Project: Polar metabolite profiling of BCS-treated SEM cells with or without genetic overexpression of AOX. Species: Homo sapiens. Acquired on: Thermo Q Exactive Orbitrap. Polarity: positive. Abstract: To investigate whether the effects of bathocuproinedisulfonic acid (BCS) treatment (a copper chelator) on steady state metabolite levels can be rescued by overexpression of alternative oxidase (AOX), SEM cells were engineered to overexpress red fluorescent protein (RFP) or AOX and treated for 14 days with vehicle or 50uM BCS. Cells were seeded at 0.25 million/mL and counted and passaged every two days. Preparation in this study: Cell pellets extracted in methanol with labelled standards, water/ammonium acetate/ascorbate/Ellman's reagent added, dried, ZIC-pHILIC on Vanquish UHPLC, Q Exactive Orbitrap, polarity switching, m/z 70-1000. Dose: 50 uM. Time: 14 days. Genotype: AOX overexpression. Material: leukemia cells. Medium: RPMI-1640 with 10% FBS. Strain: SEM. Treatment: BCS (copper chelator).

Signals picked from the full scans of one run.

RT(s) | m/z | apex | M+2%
35 | 238.199 | 7.3e4 | -
48 | 237.195 | 4.7e5 | -
56 | 182.190 | 2.4e5 | -
62 | 199.216 | 4.6e4 | -
78 | 211.180 | 4.4e4 | -
103 | 339.287 | 4.7e5 | -
103 | 336.324 | 4.5e5 | -
103 | 816.569 | 3.7e5 | -
103 | 280.262 | 2.9e5 | -
103 | 387.287 | 2.8e5 | -
103 | 930.601 | 2.7e5 | -
103 | 865.569 | 2.6e5 | -
103 | 213.098 | 2.5e5 | -
103 | 241.058 | 1.9e5 | -
103 | 864.563 | 1.9e5 | -
103 | 214.090 | 1.7e5 | -
103 | 341.303 | 1.6e5 | -
103 | 862.547 | 1.6e5 | -
103 | 928.584 | 1.6e5 | -
103 | 389.303 | 1.2e5 | -
103 | 867.507 | 1.0e5 | -
104 | 603.532 | 6.0e5 | -
104 | 87.839 | 4.0e5 | -
104 | 100.509 | 3.5e5 | -
104 | 932.616 | 2.5e5 | -
104 | 876.549 | 2.3e5 | -
104 | 599.501 | 2.2e5 | -
104 | 575.500 | 2.0e5 | -
104 | 653.545 | 2.0e5 | -
104 | 863.554 | 1.9e5 | -
104 | 810.520 | 1.3e5 | -
106 | 658.287 | 6.3e5 | -
106 | 748.517 | 6.3e5 | -
106 | 520.507 | 5.4e5 | -
106 | 89.952 | 4.2e5 | -
106 | 722.504 | 3.9e5 | -
106 | 637.300 | 3.7e5 | -
106 | 646.251 | 3.0e5 | -
106 | 85.505 | 2.6e5 | -
106 | 774.533 | 2.6e5 | -
106 | 881.582 | 2.5e5 | -
106 | 83.728 | 1.2e5 | -
107 | 864.635 | 5.8e5 | -
107 | 85.393 | 5.2e5 | -
107 | 118.064 | 4.7e5 | -
107 | 758.211 | 4.6e5 | 77
107 | 884.606 | 4.6e5 | -
107 | 672.268 | 3.7e5 | -
107 | 687.194 | 2.7e5 | -
107 | 740.550 | 2.5e5 | -
107 | 82.727 | 2.3e5 | -
107 | 80.502 | 1.8e5 | -
109 | 87.175 | 6.3e5 | -
109 | 822.628 | 6.3e5 | -
109 | 764.512 | 6.1e5 | -
109 | 730.567 | 5.9e5 | -
109 | 716.516 | 5.0e5 | -
109 | 826.622 | 4.5e5 | -
109 | 742.568 | 4.3e5 | -
109 | 429.286 | 4.3e5 | -
109 | 92.732 | 4.2e5 | -
109 | 89.617 | 4.0e5 | -
109 | 92.956 | 3.7e5 | -
109 | 728.552 | 3.6e5 | -
109 | 415.271 | 3.3e5 | -
109 | 85.505 | 2.7e5 | -
109 | 886.620 | 2.6e5 | -
109 | 83.616 | 2.6e5 | -
109 | 88.512 | 2.6e5 | -
109 | 371.313 | 2.4e5 | -
109 | 82.950 | 2.0e5 | -
110 | 87.397 | 6.3e5 | -
110 | 870.988 | 6.1e5 | -
110 | 87.062 | 6.1e5 | -
110 | 738.537 | 6.0e5 | -
110 | 84.396 | 6.0e5 | -
110 | 84.731 | 4.3e5 | -
110 | 462.965 | 4.3e5 | -
110 | 890.651 | 3.6e5 | -
110 | 778.530 | 3.5e5 | -
110 | 457.302 | 3.3e5 | -
110 | 449.147 | 3.2e5 | -
110 | 733.585 | 3.1e5 | -
110 | 648.623 | 2.9e5 | -
110 | 81.617 | 2.7e5 | -
110 | 82.955 | 2.7e5 | -
110 | 92.843 | 2.6e5 | -
110 | 305.246 | 2.6e5 | -
110 | 86.065 | 2.5e5 | -
110 | 83.062 | 2.5e5 | -
110 | 378.966 | 2.2e5 | -
110 | 87.846 | 2.1e5 | -
110 | 536.502 | 2.0e5 | -
110 | 86.727 | 1.8e5 | -
112 | 690.534 | 6.3e5 | -
112 | 502.039 | 6.0e5 | -
112 | 392.252 | 6.0e5 | -
112 | 818.598 | 5.3e5 | -
112 | 82.951 | 4.8e5 | -
112 | 728.516 | 4.6e5 | -
